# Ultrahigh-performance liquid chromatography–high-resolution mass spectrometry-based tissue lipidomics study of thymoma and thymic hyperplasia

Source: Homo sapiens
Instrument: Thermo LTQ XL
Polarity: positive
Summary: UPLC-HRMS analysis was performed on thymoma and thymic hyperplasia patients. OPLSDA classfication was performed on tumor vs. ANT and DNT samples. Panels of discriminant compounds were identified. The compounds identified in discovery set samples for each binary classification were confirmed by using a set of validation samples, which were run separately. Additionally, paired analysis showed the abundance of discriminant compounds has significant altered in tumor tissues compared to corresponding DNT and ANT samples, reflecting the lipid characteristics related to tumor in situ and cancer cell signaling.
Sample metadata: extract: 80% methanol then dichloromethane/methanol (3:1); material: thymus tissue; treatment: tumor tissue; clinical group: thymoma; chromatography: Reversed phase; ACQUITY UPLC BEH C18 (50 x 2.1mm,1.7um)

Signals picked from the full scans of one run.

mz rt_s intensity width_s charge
789.664 690 1.2e4 35 -
200.061 690 9.7e3 13 -
789.590 691 1.5e4 13 1
811.640 691 1.1e4 23 1
788.539 691 9.0e3 21 -
566.569 692 8.4e3 14 -
423.306 693 1.1e4 32 -
200.065 693 9.5e3 4 -
565.566 695 2.3e4 14 -
198.187 695 1.4e4 9 -
200.063 695 1.1e4 12 -
782.651 696 1.3e4 14 -
338.332 696 1.2e4 19 -
780.590 697 2.5e4 21 -
772.586 698 4.6e4 17 1
916.678 698 9.7e3 20 1
767.687 699 2.9e4 73 1
822.599 699 2.2e4 15 1
644.560 699 9.7e3 18 -
874.667 700 4.9e4 19 1
198.189 700 1.5e4 7 -
776.617 700 1.2e4 29 -
384.336 701 2.1e4 12 -
789.588 701 1.2e4 13 -
429.390 701 8.7e3 14 -
429.418 702 9.5e3 37 -
788.655 705 1.6e4 21 -
598.576 705 1.0e4 26 -
686.572 707 2.5e4 15 1
663.575 708 2.3e4 18 -
810.671 710 8.9e3 19 -
788.659 711 1.3e4 13 -
132.102 713 9.5e4 193 -
662.572 713 7.9e4 16 -
690.602 713 1.4e4 18 1
688.587 718 3.1e4 19 1
338.332 718 1.1e4 14 -
200.067 718 9.0e3 9 -
151.035 721 9.9e3 20 -
900.684 723 6.3e4 21 -
902.689 723 9.3e3 18 -
845.608 724 9.2e3 12 -
384.336 725 1.5e4 19 1
198.188 725 1.2e4 11 -
866.663 726 9.8e4 26 1
901.686 727 3.6e4 23 -
798.601 727 8.5e3 23 -
118.086 728 9.9e4 169 -
844.604 728 1.3e4 26 -
848.652 729 6.9e4 20 1
429.396 730 1.7e4 8 -
384.336 732 2.0e4 16 -
646.576 734 3.5e4 15 1
273.254 734 1.1e4 139 -
620.560 734 9.2e3 15 -
814.686 736 2.5e4 30 1
892.677 738 2.9e4 29 -
818.589 738 1.2e4 24 -
198.196 739 1.1e4 7 -
338.330 739 1.0e4 10 -
773.651 742 1.6e4 22 -
198.192 743 1.1e4 7 -
167.013 744 8.6e4 276 1
893.680 746 1.5e4 36 -
802.630 747 2.0e4 41 1
429.420 748 1.2e4 23 1
118.086 750 9.7e4 21 -
874.668 750 4.9e4 22 1
825.680 751 1.3e4 20 -
429.419 751 9.7e3 57 1
384.336 752 1.6e4 28 1
198.194 756 1.1e4 10 -
829.677 757 9.8e3 37 1
429.395 759 1.3e4 20 -
332.331 759 1.1e4 172 -
198.191 762 1.1e4 10 -
614.571 762 1.0e4 19 -
813.669 762 8.5e3 18 -
591.495 763 8.5e3 13 1
586.540 764 2.6e4 15 1
132.102 768 8.8e4 22 1
429.393 768 1.2e4 26 1
198.194 768 1.1e4 25 -
151.035 769 1.1e4 38 -
667.526 770 2.5e4 15 1
384.337 770 1.8e4 13 1
683.500 770 1.4e4 17 1
776.643 770 1.3e4 32 -
690.604 771 9.5e4 15 1
782.606 773 2.3e4 14 1
688.586 773 1.7e4 19 1
617.510 773 1.6e4 17 -
826.656 773 1.6e4 20 1
775.640 774 4.2e4 39 -
640.587 775 3.2e4 19 1
613.559 776 4.0e4 17 1
633.484 776 8.6e3 14 1
800.653 777 5.4e4 26 1
666.602 785 2.3e4 20 -
132.102 787 9.4e4 12 1
806.605 787 2.9e4 21 1
552.570 787 1.5e4 11 1
659.499 787 8.5e3 10 1
384.336 788 1.7e4 27 -
429.418 788 1.2e4 23 -
667.605 789 8.4e3 23 -
198.189 790 1.1e4 6 -
384.338 793 1.5e4 12 -
429.391 793 9.6e3 22 1
604.602 794 1.3e4 15 1
429.396 794 1.2e4 27 -
730.575 796 8.9e4 17 1
826.667 799 4.9e4 61 -
111.091 799 2.0e4 64 -
113.107 800 2.8e4 111 -
578.587 801 7.4e4 13 1
115.123 801 1.5e4 37 -
125.986 802 3.3e4 161 -
827.670 803 2.2e4 61 1
429.418 804 1.3e4 33 -
186.044 805 1.0e5 383 -
304.300 805 2.7e4 179 -
104.107 805 2.2e4 59 -
125.107 805 2.0e4 91 -
114.091 805 8.5e3 14 -
436.342 806 3.4e4 108 1
130.159 806 2.2e4 110 -
832.620 806 1.3e4 21 -
198.192 806 9.4e3 15 -
103.123 807 3.3e4 112 -
429.394 807 1.3e4 13 -
452.384 807 8.6e3 55 -
123.055 810 5.1e4 356 -
666.602 814 2.1e4 15 1
643.525 817 8.4e3 25 1
675.676 820 3.8e4 14 -
198.188 822 1.3e4 19 -
429.419 822 1.2e4 32 -
814.646 823 2.6e4 9 1
676.678 823 1.4e4 15 -
426.319 823 2.1e4 17 -
814.759 823 1.3e4 16 -
813.738 825 3.2e4 15 1
814.739 825 1.8e4 7 1
826.162 825 9.4e3 13 -
813.644 826 4.9e4 9 -
813.773 826 1.7e4 6 1
833.157 826 1.2e4 11 -
883.646 827 3.7e4 17 -
814.610 827 1.0e4 15 -
835.665 828 5.6e4 15 1
814.717 828 3.4e4 19 1
384.336 828 2.5e4 16 1
972.733 828 2.0e4 15 1
203.424 828 1.4e4 35 -
897.634 828 1.0e4 19 1
814.801 828 8.8e3 13 -
200.063 829 1.1e4 12 -
851.638 829 1.0e4 12 1
884.649 830 1.8e4 14 1
426.821 830 1.1e4 15 -
813.842 830 9.5e3 12 1
756.589 830 9.4e3 14 1
813.626 831 2.4e4 14 1
813.756 831 2.2e4 17 1
813.542 831 1.1e4 14 -
825.664 832 1.2e4 10 -
832.654 832 9.5e3 13 -
384.331 833 1.3e4 7 -
572.441 833 1.2e4 29 -
384.365 833 8.7e3 26 -
790.632 834 3.8e4 16 -
813.591 834 1.1e4 16 -
384.324 834 1.1e4 36 -
813.604 835 2.0e4 19 -
384.370 835 1.2e4 18 -
384.322 835 9.7e3 10 -
892.678 836 8.6e4 11 1
594.581 836 2.2e4 12 1
791.635 837 1.6e4 14 1
198.190 837 1.6e4 31 -
688.586 838 1.8e4 10 1
338.331 838 1.2e4 10 -
813.791 838 9.5e3 21 -
815.635 838 9.1e3 25 -
1051.933 838 9.0e3 12 -
628.602 839 2.4e4 9 1
813.637 839 1.8e4 9 -
200.062 839 1.2e4 9 -
1029.952 840 1.3e4 10 1
691.671 841 6.9e4 9 1
652.623 842 8.6e4 9 1
384.338 842 3.7e4 4 1
384.360 842 3.4e4 11 1
814.658 842 2.1e4 15 -
429.393 842 1.5e4 10 -
429.420 842 1.3e4 13 -
200.063 842 9.7e3 14 -
422.303 843 6.8e4 171 -
668.594 843 2.8e4 12 1
782.606 844 1.4e4 42 1
356.352 844 1.2e4 53 -
620.597 844 5.2e4 11 1
813.729 844 2.5e4 15 -
866.661 844 2.1e4 19 -
901.685 844 8.9e3 15 -
685.515 844 8.7e3 9 -
336.326 845 1.6e4 44 -
767.687 846 4.4e4 59 1
918.692 846 3.3e4 9 1
384.336 846 2.3e4 21 -
864.682 846 2.2e4 11 1
692.618 846 2.0e4 9 1
669.542 846 1.7e4 7 1
385.343 846 1.2e4 8 -
814.631 847 1.2e4 17 -
696.591 847 9.4e3 19 -
672.592 847 8.7e3 20 -
672.628 850 1.1e4 10 1
896.711 851 1.5e4 10 1
813.770 851 1.1e4 31 -
813.603 851 9.1e3 11 -
813.638 852 2.0e4 10 -
912.706 852 1.2e4 8 1
838.667 852 1.1e4 10 1
648.592 853 2.6e4 9 1
384.370 853 1.1e4 31 -
200.067 853 1.0e4 7 -
674.607 854 2.2e4 9 1
761.587 854 1.2e4 26 -
855.737 854 1.1e4 7 1
832.662 855 4.1e4 9 1
800.616 855 3.6e4 9 1
793.672 855 1.4e4 5 -
850.629 855 1.3e4 7 -
200.065 855 1.2e4 10 -
716.618 855 1.1e4 19 1
848.634 855 1.1e4 6 1
840.573 855 1.1e4 47 -
698.607 856 4.0e4 10 1
618.617 856 1.4e4 8 -
628.601 856 1.0e4 20 -
844.604 856 9.4e3 36 -
814.635 857 9.4e3 16 -
894.694 858 6.3e4 17 1
791.562 858 4.3e4 66 1
774.600 858 2.6e4 9 1
726.638 858 2.0e4 11 1
200.063 858 1.2e4 11 -
429.416 858 1.0e4 7 -
100.302 858 9.0e3 6 -
784.666 859 5.7e4 9 1
198.191 859 1.6e4 10 -
593.596 859 1.5e4 8 -
824.614 859 1.1e4 8 1
384.366 860 9.8e3 10 -
836.694 860 9.3e3 10 -
837.699 860 9.2e3 5 -
508.543 861 1.3e4 8 -
928.712 862 9.1e3 11 -
816.703 863 5.6e4 10 1
815.716 863 1.8e4 12 -
718.633 863 1.2e4 9 -
826.631 863 1.0e4 9 -
384.369 863 9.1e3 38 -
832.240 865 7.6e4 6 1
634.613 865 4.7e4 7 1
792.670 865 2.1e4 19 -
429.397 865 1.4e4 9 -
872.636 865 1.2e4 14 -
522.596 865 1.2e4 38 1
827.699 866 5.2e4 15 1
709.514 866 2.7e4 54 -
385.339 866 9.3e3 19 -
766.655 867 2.5e4 23 -
814.559 867 1.1e4 64 -
429.391 867 9.3e3 21 -
752.639 868 1.1e4 66 -
846.621 870 2.4e4 11 1
598.576 870 2.0e4 18 -
696.591 870 9.9e3 10 1
900.680 871 1.4e4 11 1
338.332 871 1.2e4 5 -
650.644 873 1.6e4 9 1
619.527 874 6.8e4 7 1
635.500 874 1.9e4 8 1
642.603 875 2.4e4 9 1
384.333 875 1.9e4 7 -
776.652 875 1.4e4 10 1
878.656 875 1.2e4 9 1
579.533 876 1.3e4 7 1
767.657 876 1.1e4 25 -
724.621 876 9.7e3 19 -
599.580 876 8.5e3 17 -
834.637 877 9.2e4 6 1
666.602 877 4.8e4 9 1
645.542 877 2.6e4 7 1
668.619 877 2.0e4 7 1
663.453 877 1.5e4 54 -
661.516 878 1.1e4 8 1
778.655 878 9.9e3 40 -
808.620 879 2.4e4 9 1
198.193 879 1.7e4 16 -
656.582 879 1.7e4 45 -
223.149 879 1.4e4 56 -
784.621 879 1.2e4 8 1
200.067 879 1.2e4 19 -
721.644 879 8.6e3 23 1
1015.972 880 3.9e4 9 1
654.615 880 3.5e4 8 1
580.602 881 3.0e4 7 1
384.336 881 2.7e4 30 -
758.604 881 1.2e4 11 1
798.681 882 1.8e4 9 1
692.618 882 1.7e4 8 1
780.634 882 1.2e4 41 -
1037.955 882 8.6e3 10 1
651.675 883 3.0e4 7 1
989.957 883 1.1e4 10 1
703.707 884 1.1e4 7 1
810.637 885 1.4e4 10 -
383.330 885 1.0e4 11 -
670.610 887 8.9e4 7 1
630.618 887 8.4e4 7 1
920.709 887 5.1e4 9 1
681.483 887 4.1e4 49 1
338.329 887 1.4e4 15 -
841.715 888 1.0e5 9 1
102.091 888 8.5e4 115 -
844.678 888 6.5e4 14 1
1031.969 888 2.7e4 6 1
1053.949 888 1.8e4 8 1
686.583 888 1.2e4 9 1
708.511 889 5.7e4 48 -
894.693 889 2.7e4 10 1
648.613 889 2.1e4 9 1
648.606 889 1.6e4 4 1
338.333 889 1.3e4 13 -
664.456 889 9.6e3 24 -
384.323 889 9.5e3 13 -
773.273 889 9.1e3 12 1
429.415 890 1.3e4 52 -
674.644 891 3.2e4 8 1
738.623 891 1.0e4 48 1
772.273 892 1.1e4 12 -
200.064 892 9.7e3 4 -
837.679 892 8.9e3 15 -
138.055 893 8.5e4 253 -
896.710 893 8.3e4 10 1
251.144 893 1.8e4 140 -
764.638 893 1.4e4 48 1
682.596 894 1.2e4 8 1
200.067 894 8.9e3 8 -
384.336 895 2.2e4 18 -
828.646 895 2.1e4 7 -
654.637 895 1.2e4 7 1
384.370 895 9.5e3 29 -
866.698 896 1.5e4 13 -
930.728 896 8.4e3 14 1
676.622 897 1.2e4 9 -
536.436 897 1.0e4 9 -
311.014 899 8.5e4 154 -
802.631 899 2.0e4 8 1
646.648 899 1.4e4 8 1
906.257 899 1.1e4 8 1
829.649 900 1.1e4 8 -
384.337 901 2.2e4 10 1
198.192 901 1.6e4 12 -
238.095 901 1.1e4 53 -
384.371 901 9.1e3 35 -
620.633 902 3.8e4 8 1
367.336 902 3.4e4 22 -
710.644 902 2.0e4 10 1
794.685 902 1.7e4 16 -
384.330 902 1.3e4 19 -
706.612 902 9.7e3 12 1
671.575 902 8.8e3 12 -
734.643 902 1.3e4 17 1
369.352 902 8.7e3 15 -
708.628 904 1.6e4 11 1
662.643 904 9.2e3 8 1
663.570 905 3.0e4 10 1
137.046 905 1.7e4 22 -
200.060 905 9.1e3 11 -
874.651 905 9.1e3 15 1
906.731 906 9.3e4 17 1
636.628 907 2.5e4 7 1
384.365 907 8.5e3 32 -
198.195 908 1.5e4 21 -
830.700 909 8.5e4 13 1
856.715 909 7.0e4 16 1
250.956 910 3.7e4 122 -
122.096 910 1.8e4 21 -
694.634 910 1.1e4 7 1
642.603 911 7.4e4 14 1
680.596 911 2.0e4 7 1
932.790 911 1.5e4 47 -
670.633 911 1.4e4 13 1
804.683 911 1.2e4 11 1
663.531 911 8.9e3 6 1
